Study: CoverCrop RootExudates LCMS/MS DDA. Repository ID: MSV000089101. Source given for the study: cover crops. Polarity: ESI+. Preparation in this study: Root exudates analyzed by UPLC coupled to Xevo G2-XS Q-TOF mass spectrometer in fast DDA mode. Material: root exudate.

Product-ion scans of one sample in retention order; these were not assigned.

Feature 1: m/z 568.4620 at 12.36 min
89.0639:100 133.0868:73 177.1113:43 185.9899:36 195.1527:55 281.2619:41 342.1891:55 390.2526:31 455.8266:47 462.3337:36

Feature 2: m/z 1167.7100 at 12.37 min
247.1726:19 300.0687:47 856.7566:20 895.4857:25 986.5423:17 1032.5044:16 1047.5284:18 1105.0177:16 1130.7869:30 1167.7085:100

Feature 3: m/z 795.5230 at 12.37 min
471.2701:5 508.1432:7 538.2816:7 635.7341:7 655.4448:8 732.9969:6 768.4673:11 772.1570:7 778.4753:8 795.5264:100

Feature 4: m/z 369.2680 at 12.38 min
101.0605:41 128.0870:43 165.0606:100 174.1413:51 197.1444:56 212.0602:39 239.0925:98 273.1386:51 352.2243:67 352.2379:46

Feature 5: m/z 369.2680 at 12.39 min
90.9778:60 145.1030:85 164.0913:54 201.0913:42 209.1364:66 226.0812:64 242.1626:96 243.1789:66 253.1511:82 323.1997:100

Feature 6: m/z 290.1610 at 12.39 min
132.0737:35 171.1120:40 193.1829:30 207.0999:37 207.1090:38 216.1856:100 230.1928:31 261.1518:79 275.0882:50 275.1029:32

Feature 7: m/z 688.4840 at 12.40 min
171.1065:29 227.1278:52 397.2254:100 415.2195:14 415.2350:42 415.2509:27 483.3755:78 484.3790:41 653.4743:61 654.4730:22

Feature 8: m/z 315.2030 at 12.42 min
81.0765:12 108.9949:8 170.1022:8 209.1028:9 238.1669:10 258.1369:22 259.1701:100 282.1595:11 300.2000:9 300.2222:13

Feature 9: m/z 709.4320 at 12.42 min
124.0917:9 199.0786:11 215.1606:20 274.1827:7 453.1783:12 482.3105:13 590.3763:7 652.9052:11 663.4445:8 709.4395:100

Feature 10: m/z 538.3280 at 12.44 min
151.1227:51 265.1042:70 279.1336:87 402.2326:51 441.6768:42 464.2513:49 497.3168:72 497.3551:100 520.2460:48 523.2601:48

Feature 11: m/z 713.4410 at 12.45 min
64.9716:19 252.1768:100 483.9128:19 545.2999:18 596.2187:22 607.3079:25 613.4003:22 617.4025:18 671.9234:24 674.3450:32

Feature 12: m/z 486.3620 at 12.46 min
177.1667:47 316.1409:100 344.9475:43 388.1914:58 389.3332:47 413.2895:50 445.2743:88 445.2871:68 447.3127:73 469.2350:62

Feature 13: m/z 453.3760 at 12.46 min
137.1433:12 200.2029:100 201.2035:14 313.2332:7 371.1661:10 413.2077:8 413.2735:10 413.2878:22 413.3059:13 436.3640:7

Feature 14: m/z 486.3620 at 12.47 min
122.9550:76 134.0727:35 275.1154:41 347.1869:38 356.1925:51 371.1059:53 402.1266:47 431.1795:100 445.2874:41 486.3552:79

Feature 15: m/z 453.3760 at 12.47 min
113.9836:8 162.8062:9 200.2022:100 273.1306:15 409.1518:13 411.1219:8 412.2898:22 413.2286:12 413.2680:16 413.2850:19

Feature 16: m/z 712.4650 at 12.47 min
165.1079:57 202.1375:36 208.1323:38 485.2705:38 542.3130:44 572.4779:42 612.4249:55 648.8198:39 672.3280:54 712.4756:100

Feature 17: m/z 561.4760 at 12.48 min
148.9835:52 224.1086:52 240.9226:60 249.2243:78 279.1095:72 311.0320:94 430.9436:60 466.1483:100 514.3981:54 517.3791:52

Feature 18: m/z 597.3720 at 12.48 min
127.1449:76 175.1355:61 224.1546:64 394.3517:79 401.2784:64 461.3560:64 463.3463:100 525.3551:94 557.3981:64 561.1052:73

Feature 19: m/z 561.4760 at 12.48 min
184.1232:100 189.1702:64 237.0572:57 269.9681:82 363.3142:68 403.3221:75 439.8078:89 449.3305:93 459.2291:61 545.1310:66

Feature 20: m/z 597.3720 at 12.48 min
117.0922:79 271.2471:48 290.2000:100 290.9465:54 313.2702:50 327.2828:69 343.7943:46 456.2194:48 556.3657:46 557.2429:46

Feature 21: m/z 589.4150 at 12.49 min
59.0514:97 87.0450:57 101.0586:74 221.1220:57 246.1619:57 299.1955:54 325.2087:100 352.1573:57 396.7066:60 548.2864:83

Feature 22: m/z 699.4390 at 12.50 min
269.2016:68 330.1960:79 353.0815:55 381.7313:82 407.1498:68 514.9550:66 545.3008:63 614.9197:76 675.6544:100 683.4449:79

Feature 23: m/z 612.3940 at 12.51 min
165.0901:3 168.1495:4 281.0484:2 290.9946:2 334.2145:2 340.0428:5 489.1780:3 572.3748:3 583.2817:3 612.4029:100

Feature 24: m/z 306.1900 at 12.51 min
105.0692:25 123.0831:100 134.0632:24 151.1171:38 163.0636:50 165.1217:27 221.1170:31 248.1427:27 250.1806:26 277.0787:31

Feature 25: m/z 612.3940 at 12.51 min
229.0378:90 239.8606:60 300.2742:60 323.2078:90 371.2268:57 391.1971:65 474.1913:92 481.5430:100 572.3727:70 601.2086:70

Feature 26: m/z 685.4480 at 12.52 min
395.0143:7 485.3828:8 520.2612:7 548.4254:7 555.9484:6 576.3647:8 595.1273:9 640.3301:7 650.3882:8 685.4579:100

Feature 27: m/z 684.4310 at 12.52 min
167.9237:46 259.9073:76 344.2186:44 347.1465:46 392.2556:46 445.2505:51 515.2465:54 602.9869:100 608.7119:49 666.3245:51

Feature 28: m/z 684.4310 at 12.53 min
101.0690:8 113.0768:9 167.1462:11 282.1455:13 367.2220:14 405.3243:17 486.2972:10 511.1734:9 667.2722:9 684.4371:100

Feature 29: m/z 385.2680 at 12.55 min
90.9821:98 92.0664:62 122.1033:100 161.1435:83 163.1449:56 207.1299:46 216.0914:48 218.0872:46 330.2498:46 370.1404:46

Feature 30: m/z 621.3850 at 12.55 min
205.0865:44 217.0531:46 238.1060:35 270.0824:42 294.2237:36 424.3058:73 462.2603:100 485.2872:67 500.3328:47 581.4074:46
